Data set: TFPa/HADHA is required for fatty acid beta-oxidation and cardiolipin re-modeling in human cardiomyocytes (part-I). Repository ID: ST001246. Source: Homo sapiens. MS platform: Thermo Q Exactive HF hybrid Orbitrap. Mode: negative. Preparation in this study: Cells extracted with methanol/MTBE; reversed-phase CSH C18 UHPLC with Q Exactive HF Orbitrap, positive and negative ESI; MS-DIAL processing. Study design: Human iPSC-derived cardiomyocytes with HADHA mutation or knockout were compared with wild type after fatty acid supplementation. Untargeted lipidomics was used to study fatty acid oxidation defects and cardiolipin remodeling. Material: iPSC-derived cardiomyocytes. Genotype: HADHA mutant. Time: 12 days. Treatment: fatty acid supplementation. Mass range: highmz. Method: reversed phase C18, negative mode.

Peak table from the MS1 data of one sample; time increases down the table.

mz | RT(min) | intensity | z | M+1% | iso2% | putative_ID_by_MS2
1477.0466 | 4.24 | 2.1e5 | 1 | 91 | 43 |
1241.7378 | 4.26 | 5.2e5 | 1 | 66 | 28 |
1301.7588 | 4.26 | 2.1e5 | 1 | 71 | 31 |
1613.0646 | 4.28 | 3.0e5 | 1 | 96 | - |
1639.0818 | 4.29 | 4.2e5 | 1 | 98 | 54 |
1205.7537 | 4.30 | 2.9e5 | 1 | 71 | - |
1564.0551 | 4.30 | 2.8e5 | - | - | - |
1563.0483 | 4.31 | 2.5e5 | - | - | - |
1231.7686 | 4.32 | 3.4e5 | 1 | 66 | 29 |
1589.0640 | 4.33 | 3.3e5 | 1 | 103 | 54 |
1696.0725 | 4.33 | 2.6e5 | 1 | 158 | - |
1746.0893 | 4.33 | 2.4e5 | - | - | - |
1747.0954 | 4.35 | 4.4e5 | - | - | - |
1646.0609 | 4.35 | 3.0e5 | - | - | - |
1539.0477 | 4.35 | 2.8e5 | 1 | 95 | 58 |
1670.0589 | 4.35 | 2.6e5 | - | - | - |
1824.1361 | 4.35 | 2.1e5 | 1 | 96 | 56 |
1693.0421 | 4.35 | 2.0e5 | - | - | - |
1671.0691 | 4.36 | 9.9e5 | - | - | - |
1571.0358 | 4.36 | 2.2e5 | - | - | - |
1672.0750 | 4.37 | 3.4e6 | 1 | 88 | 46 |
1565.0632 | 4.37 | 8.2e5 | 1 | 84 | 42 |
1694.0533 | 4.37 | 3.4e5 | 1 | 94 | - |
1225.7423 | 4.37 | 4.2e6 | 1 | 70 | 27 |
1285.7633 | 4.37 | 1.9e6 | 1 | 70 | 28 |
1271.7476 | 4.37 | 5.5e5 | 1 | 68 | 29 |
1636.0870 | 4.37 | 4.3e5 | 1 | 97 | 48 |
1261.7184 | 4.37 | 3.3e5 | 1 | 64 | 53 |
1615.0793 | 4.38 | 8.4e5 | 1 | 100 | - |
1744.0711 | 4.38 | 3.4e5 | 1 | 99 | - |
1722.0907 | 4.39 | 9.5e6 | 1 | 99 | 57 |
1698.0891 | 4.39 | 8.1e5 | 1 | 85 | 47 |
1665.0955 | 4.39 | 6.5e5 | 1 | 94 | 62 |
1721.0843 | 4.39 | 6.3e5 | - | - | - |
1662.0997 | 4.39 | 2.2e5 | 1 | 68 | 33 |
1794.0861 | 4.40 | 4.9e5 | - | - | - |
1658.0757 | 4.40 | 2.3e5 | 1 | 120 | - |
1772.1054 | 4.41 | 1.1e8 | 1 | 105 | 60 |
1748.1060 | 4.41 | 1.3e7 | 1 | 105 | 59 |
1647.0695 | 4.41 | 2.8e6 | 1 | 96 | 47 |
1686.1051 | 4.41 | 1.4e6 | 1 | 102 | 53 |
1771.8114 | 4.41 | 7.2e5 | 1 | 95 | 52 |
1770.0864 | 4.41 | 6.9e5 | 1 | 92 | - |
1558.0221 | 4.41 | 6.7e5 | 1 | 123 | 64 |
1772.3954 | 4.41 | 6.6e5 | - | - | - |
1773.3360 | 4.41 | 5.6e5 | 1 | 65 | - |
1582.0200 | 4.41 | 5.1e5 | 1 | 86 | - |
1684.0897 | 4.41 | 4.6e5 | 1 | 88 | - |
1710.1045 | 4.41 | 4.5e5 | 1 | 98 | - |
1211.7417 | 4.41 | 3.7e5 | 1 | 63 | - |
1532.0046 | 4.41 | 3.1e5 | 1 | 91 | 65 |
1762.1348 | 4.41 | 3.0e5 | 1 | 91 | 72 |
1651.0815 | 4.41 | 2.5e5 | 1 | 33 | - |
1736.1231 | 4.41 | 2.3e5 | 1 | 129 | 87 |
1772.5627 | 4.41 | 2.1e5 | - | - | - |
1768.0740 | 4.42 | 2.2e5 | 1 | 123 | - |
1773.4840 | 4.42 | 4.9e5 | 1 | 76 | 40 |
1753.1200 | 4.43 | 2.2e5 | - | - | - |
1771.7320 | 4.43 | 2.4e5 | 1 | 87 | 57 |
1773.4000 | 4.44 | 5.9e5 | 1 | 64 | 27 |
1608.0568 | 4.44 | 3.9e6 | 1 | 94 | - |
1795.0890 | 4.44 | 5.6e5 | 1 | 65 | 29 |
1798.1186 | 4.45 | 4.0e6 | 1 | 105 | 61 |
1604.1145 | 4.45 | 5.3e5 | 1 | 103 | 44 |
1641.0956 | 4.45 | 4.5e5 | 1 | 94 | - |
1634.0737 | 4.47 | 1.8e7 | 1 | 100 | 52 |
1697.0844 | 4.47 | 2.7e6 | 1 | 103 | 62 |
1660.0897 | 4.47 | 1.7e6 | 1 | 102 | 59 |
1673.0841 | 4.47 | 1.7e6 | 1 | 97 | 51 |
1584.0471 | 4.47 | 8.5e5 | - | - | - |
1470.0249 | 4.47 | 8.1e5 | 1 | 84 | 42 |
1691.1119 | 4.47 | 4.6e5 | 1 | 93 | 48 |
1277.8092 | 4.47 | 3.4e5 | 1 | 60 | 29 |
1714.1287 | 4.47 | 3.3e5 | - | - | - |
1529.0843 | 4.47 | 2.5e5 | 1 | 93 | - |
1443.9942 | 4.47 | 2.1e5 | 1 | 66 | 83 |
1622.0620 | 4.48 | 1.0e6 | 1 | 104 | 78 |
1590.0721 | 4.48 | 3.0e5 | 1 | 111 | - |
1419.9907 | 4.48 | 2.8e5 | 1 | 75 | 52 |
1540.0563 | 4.48 | 2.4e5 | 1 | 94 | - |
1496.0434 | 4.49 | 2.0e7 | 1 | 89 | 43 | C80H153O20P2-
1559.0524 | 4.49 | 2.0e6 | 1 | 96 | 50 |
1574.0868 | 4.49 | 1.5e6 | 1 | 95 | 48 |
1598.0640 | 4.49 | 8.0e5 | 1 | 96 | 54 |
1617.0926 | 4.49 | 5.4e5 | 1 | 62 | - |
1572.0478 | 4.49 | 5.0e5 | 1 | 95 | - |
1610.0715 | 4.49 | 4.4e6 | 1 | 93 | 50 |
1585.0636 | 4.49 | 8.8e5 | - | - | - |
1535.0525 | 4.49 | 7.8e5 | 1 | 92 | 49 |
1509.0369 | 4.49 | 5.7e5 | 1 | 90 | 63 |
1566.0742 | 4.49 | 5.4e5 | 1 | 100 | - |
1643.1125 | 4.49 | 2.2e5 | - | - | - |
1586.0703 | 4.51 | 6.5e5 | 1 | 54 | 27 |
1650.0837 | 4.51 | 5.5e5 | 1 | 45 | - |
1625.0781 | 4.52 | 4.7e5 | 1 | 53 | 19 |
1522.0525 | 4.53 | 2.8e5 | 1 | 88 | 48 |
1592.0888 | 4.56 | 3.8e5 | 1 | 92 | 50 |
1542.0707 | 4.56 | 2.4e5 | 1 | 82 | - |
1568.0873 | 4.57 | 4.0e5 | 1 | 89 | - |
1548.0588 | 4.58 | 3.1e5 | 1 | 89 | - |
1516.0568 | 4.58 | 2.0e5 | 1 | 94 | 65 |
1489.0961 | 4.59 | 6.1e5 | 1 | 92 | - |
1513.0955 | 4.59 | 4.3e5 | 1 | 88 | - |
1463.0809 | 4.59 | 2.2e5 | - | - | - |
1477.1000 | 4.61 | 5.1e5 | 1 | 82 | 45 |
1476.1013 | 4.61 | 3.2e5 | - | - | - |
1446.6129 | 4.61 | 2.2e5 | 2 | 179 | - |
1532.1375 | 4.61 | 2.0e5 | 1 | 82 | 46 |
1491.1098 | 4.61 | 1.2e6 | - | - | - |
1546.1540 | 4.61 | 2.6e5 | 1 | 90 | 47 |
1464.1495 | 4.63 | 9.6e6 | 1 | 93 | 44 |
1450.1340 | 4.63 | 2.1e6 | 1 | 88 | 42 |
1492.1141 | 4.63 | 1.1e6 | 1 | 50 | 16 |
1808.9248 | 4.63 | 6.2e5 | 2 | 131 | - |
1518.1318 | 4.63 | 6.1e5 | 1 | 50 | 20 |
1815.4289 | 4.63 | 3.5e5 | 2 | 207 | - |
1808.4235 | 4.64 | 2.7e5 | - | - | - |
1590.1319 | 4.65 | 8.8e5 | 1 | 93 | 52 |
1460.1180 | 4.67 | 3.2e5 | 1 | 60 | - |
1460.6209 | 4.67 | 2.7e5 | 1 | 33 | - |
1503.1134 | 4.67 | 2.1e5 | 1 | 103 | - |
1515.1115 | 4.68 | 9.2e5 | 1 | 91 | 90 |
1539.1115 | 4.68 | 5.1e5 | 1 | 88 | 46 |
1592.0840 | 4.69 | 2.6e5 | 1 | 147 | - |
1618.1036 | 4.69 | 2.5e5 | 1 | 101 | 82 |
1568.0856 | 4.69 | 4.9e5 | 1 | 92 | 77 |
1626.0918 | 4.69 | 3.1e5 | 1 | 92 | 54 |
1650.0938 | 4.69 | 2.6e5 | 1 | 95 | 56 |
1518.0729 | 4.70 | 1.1e6 | 1 | 91 | 89 |
1571.1055 | 4.70 | 2.6e5 | - | - | - |
1528.1027 | 4.72 | 6.3e5 | 1 | 86 | 43 |
1456.0599 | 4.72 | 4.7e5 | 1 | 89 | 44 |
1552.1037 | 4.72 | 2.5e5 | 1 | 92 | - |
1854.8539 | 4.72 | 2.5e5 | 1 | 74 | - |
1855.3511 | 4.72 | 2.5e5 | - | - | - |
1843.3458 | 4.72 | 2.4e5 | - | - | - |
1470.0757 | 4.74 | 2.3e6 | 1 | 89 | 41 |
1462.5858 | 4.74 | 2.0e5 | 2 | 161 | - |
1207.7693 | 4.74 | 4.1e6 | 1 | 69 | 27 |
1233.7843 | 4.74 | 2.8e6 | 1 | 74 | 30 |
1540.0478 | 4.74 | 1.3e6 | 1 | 85 | 66 |
1493.1321 | 4.74 | 8.3e5 | 1 | 96 | 38 |
1564.0501 | 4.74 | 5.6e5 | 1 | 88 | 97 |
1467.1166 | 4.74 | 3.7e5 | 1 | 98 | 39 |
1480.1101 | 4.74 | 3.5e5 | 1 | 84 | - |
1563.1063 | 4.74 | 3.4e5 | - | - | - |
1489.5880 | 4.74 | 2.3e5 | 1 | 51 | 13 |
1501.1013 | 4.74 | 2.3e5 | 1 | 90 | 57 |
1474.6016 | 4.74 | 2.1e5 | 2 | 136 | - |
1546.1021 | 4.75 | 3.1e5 | 1 | 82 | 39 |
1436.0597 | 4.75 | 2.9e5 | 1 | 102 | 60 |
1596.1155 | 4.75 | 2.6e5 | 1 | 83 | - |
1402.0391 | 4.75 | 2.0e5 | 1 | 96 | 44 |
1496.0900 | 4.75 | 5.0e5 | 1 | 91 | 58 |
1545.0885 | 4.78 | 3.1e5 | - | - | - |
1508.0908 | 4.78 | 5.4e5 | 1 | 86 | 43 |
1259.7998 | 4.79 | 1.6e6 | 1 | 77 | 30 |
1522.1063 | 4.79 | 1.3e6 | 1 | 91 | 46 |
1701.1139 | 4.79 | 2.1e5 | 1 | 91 | 55 |
1619.1106 | 4.80 | 1.7e6 | - | - | - |
1645.1271 | 4.80 | 6.9e5 | 1 | 98 | 50 |
1776.1361 | 4.80 | 4.5e5 | 1 | 114 | 65 |
1802.1517 | 4.80 | 3.4e5 | 1 | 102 | 60 |
1494.0508 | 4.80 | 2.2e5 | 1 | 87 | - |
1669.1263 | 4.82 | 1.1e6 | 1 | 97 | 54 |
1695.1418 | 4.82 | 3.6e5 | 1 | 110 | - |
1558.1055 | 4.83 | 5.8e5 | 1 | 99 | - |
1502.0591 | 4.83 | 3.3e5 | 1 | 91 | 47 |
1528.0729 | 4.83 | 2.4e5 | 1 | 95 | 49 |
1608.1213 | 4.84 | 1.0e6 | 1 | 101 | 54 |
1622.1360 | 4.85 | 7.0e6 | 1 | 93 | 49 |
1572.1210 | 4.85 | 3.5e6 | 1 | 92 | - |
1620.1198 | 4.85 | 1.7e6 | 1 | 101 | - |
1545.1628 | 4.85 | 4.5e5 | 1 | 92 | 47 |
1594.1034 | 4.85 | 2.7e5 | - | - | - |
1981.8965 | 4.85 | 2.1e5 | 2 | 227 | - |
1956.8897 | 4.85 | 2.4e5 | 2 | 197 | - |
1570.1031 | 4.88 | 9.3e5 | 1 | 98 | - |
1634.1366 | 4.88 | 2.3e5 | 1 | 101 | 53 |
1945.8946 | 4.88 | 2.0e5 | - | - | - |
1648.1504 | 4.89 | 1.3e6 | 1 | 86 | 49 |
1646.1353 | 4.89 | 7.7e5 | 1 | 86 | - |
1595.1087 | 4.89 | 3.1e5 | - | - | - |
1598.1351 | 4.90 | 2.0e6 | 1 | 88 | 45 |
1584.1202 | 4.90 | 4.0e5 | 1 | 102 | 53 |
1674.1675 | 4.91 | 1.2e6 | 1 | 91 | 53 |
1550.1274 | 4.91 | 6.4e5 | 1 | 41 | 13 |
1671.1417 | 4.91 | 2.8e5 | 1 | 97 | 57 |
1534.1030 | 4.91 | 2.6e5 | 1 | 97 | 57 |
1660.1522 | 4.91 | 2.3e5 | 1 | 95 | 53 |
1624.1519 | 4.91 | 3.8e6 | 1 | 95 | 52 |
1610.1364 | 4.91 | 7.2e5 | 1 | 102 | 53 |
1946.8994 | 4.91 | 2.1e5 | - | - | - |
1959.9078 | 4.93 | 2.8e5 | 1 | 52 | 13 |
1959.4046 | 4.93 | 2.5e5 | 1 | 89 | 32 |
1574.1373 | 4.94 | 4.1e6 | 1 | 95 | 50 |
1560.1214 | 4.94 | 8.1e5 | 1 | 92 | 47 |
1933.8930 | 4.94 | 2.0e5 | 2 | 197 | - |
1596.1186 | 4.94 | 9.5e5 | 1 | 100 | - |
1546.1054 | 4.95 | 3.6e6 | 1 | 93 | - |
1496.0696 | 4.95 | 1.1e6 | 1 | 93 | 47 |
1507.0947 | 4.95 | 6.6e5 | 1 | 89 | 44 |
1285.0295 | 4.95 | 2.5e5 | 1 | 91 | 39 |
1528.0582 | 4.97 | 8.4e5 | 1 | 102 | - |
1500.0753 | 4.98 | 9.7e6 | 1 | 88 | 43 |
1539.0845 | 4.98 | 4.0e6 | 1 | 90 | 46 |
1578.0936 | 4.98 | 1.8e6 | 1 | 93 | 49 |
1253.7730 | 4.98 | 8.9e5 | 1 | 65 | 29 |
1601.1593 | 4.98 | 5.8e5 | 1 | 49 | 20 |
1489.0474 | 4.98 | 5.8e5 | 1 | 91 | 64 |
1313.7944 | 4.98 | 3.7e5 | 1 | 81 | 41 |
1424.0223 | 4.98 | 2.4e5 | 1 | 84 | 43 |
1474.0354 | 4.98 | 2.2e5 | 1 | 75 | 44 |
1520.0874 | 4.99 | 3.5e5 | 1 | 91 | - |
1572.1201 | 4.99 | 3.0e6 | 1 | 92 | - |
1533.1110 | 4.99 | 6.7e5 | 1 | 98 | 50 |
1626.1675 | 5.01 | 8.8e5 | 1 | 97 | 44 |
1612.1528 | 5.01 | 2.8e5 | 1 | 90 | 51 |
1526.0913 | 5.01 | 4.8e5 | 1 | 83 | - |
1548.1015 | 5.02 | 2.9e6 | 1 | 93 | 45 |
1515.0631 | 5.02 | 7.8e5 | 1 | 86 | 42 |
1566.1025 | 5.02 | 2.1e5 | - | - | - |
1554.0761 | 5.03 | 1.8e6 | 1 | 97 | - |
1484.0694 | 5.03 | 2.4e5 | 1 | 88 | 48 |
1565.0975 | 5.03 | 2.3e5 | - | - | - |
1530.0559 | 5.05 | 3.0e6 | 1 | 96 | 49 |
1279.8263 | 5.05 | 5.5e5 | 1 | 70 | 32 |
1522.0862 | 5.05 | 1.1e6 | 1 | 93 | - |
1480.0420 | 5.05 | 4.7e5 | 1 | 96 | 48 |
1557.0825 | 5.05 | 4.4e5 | 1 | 42 | - |
1604.1047 | 5.05 | 2.4e5 | 1 | 90 | - |
1512.0460 | 5.06 | 7.4e5 | 1 | 102 | 47 |
1504.0613 | 5.07 | 2.8e5 | 1 | 90 | - |
1480.0743 | 5.08 | 3.9e5 | - | - | - |
1608.1576 | 5.10 | 1.3e6 | 1 | 98 | 57 |
1626.1680 | 5.10 | 9.3e5 | 1 | 98 | 51 |
1557.1108 | 5.10 | 6.2e5 | 1 | 51 | - |
1590.1493 | 5.10 | 5.7e5 | 1 | 93 | 48 |
1498.0855 | 5.10 | 4.4e5 | 1 | 92 | 48 |
1594.1430 | 5.10 | 4.2e5 | 1 | 98 | - |
1582.1341 | 5.10 | 4.1e5 | 1 | 85 | 50 |
1576.1332 | 5.10 | 3.4e5 | 1 | 68 | - |
1588.1541 | 5.10 | 2.8e5 | 1 | 80 | - |
1570.1400 | 5.10 | 2.5e5 | 1 | 83 | - |
1602.1593 | 5.10 | 2.2e5 | 1 | 61 | - |
1506.0892 | 5.11 | 5.5e5 | 1 | 89 | 48 |
1634.1728 | 5.11 | 3.1e5 | - | - | - |
1538.0889 | 5.11 | 3.0e5 | 1 | 96 | 53 |
1524.1006 | 5.12 | 6.8e5 | 1 | 94 | 45 |
1635.1766 | 5.13 | 3.0e5 | - | - | - |
1482.0641 | 5.13 | 2.4e5 | 1 | 86 | 43 |
1277.8103 | 5.14 | 4.3e5 | 1 | 74 | - |
1636.1876 | 5.18 | 2.5e5 | 1 | 97 | - |
1610.1724 | 5.18 | 2.4e5 | 1 | 81 | - |
1490.1000 | 5.21 | 8.6e5 | 1 | 97 | 49 |
1464.0778 | 5.21 | 3.7e5 | 1 | 93 | 50 |
1488.0419 | 5.23 | 8.2e5 | 1 | 92 | - |
1468.0144 | 5.23 | 3.3e5 | 1 | 82 | 44 |
1468.1156 | 5.23 | 2.8e5 | 1 | 94 | 47 |
1639.1125 | 5.23 | 2.3e5 | 1 | 99 | 63 |
1496.0598 | 5.23 | 2.2e5 | 1 | 107 | - |
1261.8150 | 5.24 | 1.4e7 | 1 | 73 | 31 |
1516.1111 | 5.24 | 1.6e6 | 1 | 98 | 52 |
1512.0628 | 5.24 | 7.9e5 | 1 | 94 | - |
1985.3309 | 5.24 | 7.3e5 | 1 | 120 | 72 |
1464.0408 | 5.24 | 5.3e5 | 1 | 97 | 44 |
1397.0030 | 5.24 | 4.1e5 | - | - | - |
1720.7234 | 5.24 | 2.4e5 | 1 | 26 | - |
1446.0331 | 5.25 | 4.6e7 | 1 | 91 | 45 | C82H147N2O14P2-
1456.1217 | 5.25 | 1.4e6 | - | - | - |
1445.8191 | 5.25 | 2.8e5 | 1 | 89 | 39 |
1992.4120 | 5.25 | 2.2e5 | 1 | 98 | 65 |
1453.1111 | 5.26 | 9.3e6 | 1 | 93 | 44 |
1446.2461 | 5.26 | 2.8e5 | 1 | 91 | 47 |
1532.1048 | 5.27 | 4.5e6 | 1 | 98 | 52 |
1235.7992 | 5.27 | 3.1e6 | 1 | 71 | 30 |
1506.0890 | 5.27 | 1.8e6 | 1 | 96 | 50 |
1514.0644 | 5.27 | 8.5e5 | 1 | 78 | - |
1599.2111 | 5.27 | 5.5e5 | 1 | 101 | 58 |
1451.0483 | 5.27 | 5.1e5 | 1 | 21 | - |
1520.2212 | 5.27 | 4.0e5 | 1 | 101 | 52 |
1398.0067 | 5.27 | 3.7e5 | - | - | - |
1573.1902 | 5.27 | 2.9e5 | 1 | 83 | - |
1542.1233 | 5.27 | 2.2e5 | 1 | 86 | - |
1564.0936 | 5.28 | 6.4e5 | 1 | 102 | 49 |
1472.0483 | 5.29 | 1.4e7 | 1 | 94 | 46 |
1479.1266 | 5.29 | 1.9e6 | 1 | 90 | 46 |
1491.0597 | 5.29 | 3.5e5 | 1 | 49 | - |
1456.0744 | 5.30 | 2.7e6 | 1 | 90 | 46 |
1558.1198 | 5.30 | 1.8e6 | 1 | 98 | 46 |
1540.0757 | 5.30 | 6.4e5 | 1 | 89 | 48 |
1523.1789 | 5.30 | 5.6e5 | 1 | 90 | 38 |
1538.0748 | 5.30 | 2.6e5 | 1 | 109 | - |
1423.0210 | 5.30 | 2.3e5 | - | - | - |
1602.1667 | 5.31 | 8.8e5 | 1 | 112 | 50 |
1516.0712 | 5.31 | 8.4e5 | 1 | 87 | 48 |
1590.1068 | 5.31 | 7.5e5 | 1 | 93 | 53 |
1498.0640 | 5.32 | 1.7e7 | 1 | 96 | 49 | C86H151N2O14P2-
1574.1350 | 5.32 | 9.6e5 | 1 | 94 | 80 |
1348.0767 | 5.32 | 2.9e5 | 1 | 81 | 42 |
1522.1065 | 5.32 | 2.5e5 | 1 | 63 | - |
1482.0908 | 5.33 | 1.5e7 | 1 | 90 | 45 |
1526.1380 | 5.33 | 8.7e6 | 1 | 91 | 46 |
1512.1215 | 5.33 | 1.2e6 | 1 | 95 | 46 |
1524.0814 | 5.33 | 7.7e5 | 1 | 102 | - |
1584.1354 | 5.33 | 3.2e5 | 1 | 114 | 59 |
1552.1530 | 5.36 | 7.4e6 | 1 | 93 | 47 |
1508.1058 | 5.36 | 3.9e6 | 1 | 94 | 47 |
1538.1388 | 5.36 | 1.1e6 | 1 | 92 | 44 |
1628.1830 | 5.36 | 6.0e5 | 1 | 100 | 55 |
1432.0755 | 5.36 | 3.2e5 | 1 | 108 | 51 |
1600.1493 | 5.37 | 3.3e5 | 1 | 96 | - |
1654.1982 | 5.37 | 2.7e5 | 1 | 102 | 52 |
1548.1202 | 5.39 | 2.4e5 | 1 | 83 | - |
1578.1679 | 5.39 | 3.3e7 | 1 | 96 | 50 |
1564.1530 | 5.39 | 3.5e6 | 1 | 93 | 47 |
1458.0903 | 5.39 | 9.0e5 | 1 | 92 | 47 |
1526.1160 | 5.41 | 2.5e6 | 1 | 97 | 48 |
1550.1170 | 5.43 | 5.3e5 | 1 | 86 | - |
1500.1012 | 5.43 | 4.2e5 | 1 | 88 | 47 |
1628.1829 | 5.44 | 3.0e6 | 1 | 94 | - |
1614.1677 | 5.44 | 3.8e5 | 1 | 100 | - |
1496.1060 | 5.44 | 2.9e5 | 1 | 83 | 48 |
1604.1833 | 5.45 | 4.0e6 | 1 | 97 | 51 |
1590.1682 | 5.45 | 6.0e5 | 1 | 91 | 46 |
1278.0361 | 5.46 | 3.4e5 | 1 | 77 | 34 |
1328.0505 | 5.46 | 2.2e5 | 1 | 100 | - |
1678.1992 | 5.47 | 3.2e5 | 1 | 114 | - |
1654.1996 | 5.47 | 2.2e6 | 1 | 100 | 58 |
1274.0404 | 5.47 | 1.9e6 | 1 | 84 | 37 |
1602.1510 | 5.47 | 4.1e5 | 1 | 106 | - |
1640.1857 | 5.47 | 3.8e5 | 1 | 105 | 60 |
1576.1331 | 5.47 | 3.1e5 | 1 | 74 | - |
1260.0246 | 5.47 | 2.4e5 | 1 | 100 | - |
1558.1191 | 5.47 | 2.2e5 | 1 | 87 | - |
1330.0659 | 5.48 | 5.2e6 | 1 | 87 | 41 |
1286.0403 | 5.48 | 5.2e6 | 1 | 89 | 39 |
1228.0199 | 5.48 | 7.5e5 | 1 | 84 | 39 |
1236.0242 | 5.48 | 2.4e5 | 1 | 90 | 45 |
1630.1978 | 5.49 | 4.5e6 | 1 | 101 | 49 |
1304.0506 | 5.49 | 3.6e6 | 1 | 89 | 39 |
1616.1835 | 5.49 | 8.9e5 | 1 | 102 | 54 |
1534.1207 | 5.49 | 8.3e5 | 1 | 99 | 53 |
1312.0553 | 5.49 | 3.3e5 | 1 | 95 | - |
1262.0401 | 5.49 | 2.0e6 | 1 | 83 | 35 |
1254.0354 | 5.51 | 3.3e6 | 1 | 80 | 35 |
1476.1019 | 5.53 | 9.9e5 | 1 | 92 | 44 |
1511.1220 | 5.53 | 5.0e5 | 1 | 53 | 21 |
1442.0587 | 5.53 | 3.9e5 | 1 | 93 | - |
1466.0517 | 5.53 | 2.0e5 | 1 | 90 | - |
1502.1165 | 5.53 | 2.2e6 | 1 | 93 | 46 |
1434.0545 | 5.54 | 1.4e6 | 1 | 88 | 43 | C78H151N2O16P2-
1444.1256 | 5.54 | 9.6e5 | 1 | 92 | 47 |
1454.0549 | 5.54 | 3.6e5 | 1 | 87 | 44 |
1522.1202 | 5.54 | 2.6e5 | 1 | 82 | 43 |
1560.1266 | 5.55 | 2.9e5 | - | - | - |
1530.1392 | 5.55 | 2.1e5 | 1 | 36 | - |
1280.0520 | 5.57 | 2.8e5 | 1 | 89 | 36 |
1484.0706 | 5.57 | 3.3e6 | 1 | 93 | - |
1552.1307 | 5.57 | 3.2e6 | 1 | 97 | 50 |
1494.1408 | 5.57 | 9.8e5 | 1 | 97 | 51 |
1526.1156 | 5.57 | 8.4e5 | 1 | 93 | - |
1504.0679 | 5.57 | 5.2e5 | 1 | 104 | 65 |
1542.0851 | 5.57 | 2.4e5 | 1 | 94 | - |
1330.0659 | 5.59 | 2.2e6 | 1 | 86 | 42 |
1584.1191 | 5.59 | 2.2e5 | 1 | 88 | - |
1534.0845 | 5.60 | 2.3e7 | 1 | 95 | 50 |
1578.1459 | 5.60 | 9.6e5 | 1 | 94 | 50 |
1306.0635 | 5.60 | 6.4e5 | 1 | 77 | 31 |
1492.0734 | 5.60 | 5.3e5 | 1 | 92 | - |
1305.0538 | 5.60 | 4.3e5 | - | - | - |
1556.0606 | 5.60 | 3.9e5 | 1 | 108 | 57 |
1460.0721 | 5.60 | 3.5e5 | - | - | - |
1540.1287 | 5.60 | 2.0e5 | 1 | 81 | - |
1510.0861 | 5.61 | 1.1e7 | 1 | 95 | 47 |
1560.0991 | 5.61 | 2.2e6 | 1 | 97 | 49 |
1281.7996 | 5.61 | 2.9e5 | 1 | 76 | 34 |
1486.0851 | 5.63 | 2.3e6 | 1 | 85 | 39 |
1460.0949 | 5.63 | 3.7e5 | 1 | 89 | - |
1532.0678 | 5.63 | 2.2e5 | 1 | 100 | - |
1518.0886 | 5.67 | 1.6e6 | 1 | 89 | - |
1468.0748 | 5.67 | 6.4e5 | - | - | - |
1536.1348 | 5.67 | 5.0e5 | 1 | 94 | 60 |
1544.1029 | 5.67 | 3.7e5 | 1 | 90 | - |
1498.1175 | 5.67 | 2.6e5 | 1 | 57 | - |
1547.1622 | 5.67 | 2.5e5 | 1 | 51 | 18 |
1333.8353 | 5.67 | 2.2e5 | 1 | 69 | 36 |
1511.1145 | 5.69 | 2.2e5 | - | - | - |
1494.0914 | 5.69 | 3.2e6 | 1 | 96 | 48 |
1469.0776 | 5.69 | 5.6e5 | - | - | - |
1524.0691 | 5.69 | 2.2e5 | - | - | - |
1502.0955 | 5.70 | 1.3e7 | 1 | 96 | 48 |
1476.0805 | 5.70 | 3.6e6 | 1 | 92 | 46 |
1526.0905 | 5.70 | 1.3e6 | 1 | 93 | - |
1290.0713 | 5.70 | 1.3e6 | 1 | 88 | - |
1470.1311 | 5.70 | 1.1e6 | 1 | 89 | - |
1520.0992 | 5.70 | 1.1e6 | - | - | - |
1544.1388 | 5.70 | 7.7e5 | - | - | - |
1546.1400 | 5.70 | 4.8e5 | - | - | - |
1314.0719 | 5.70 | 2.6e5 | 1 | 91 | - |
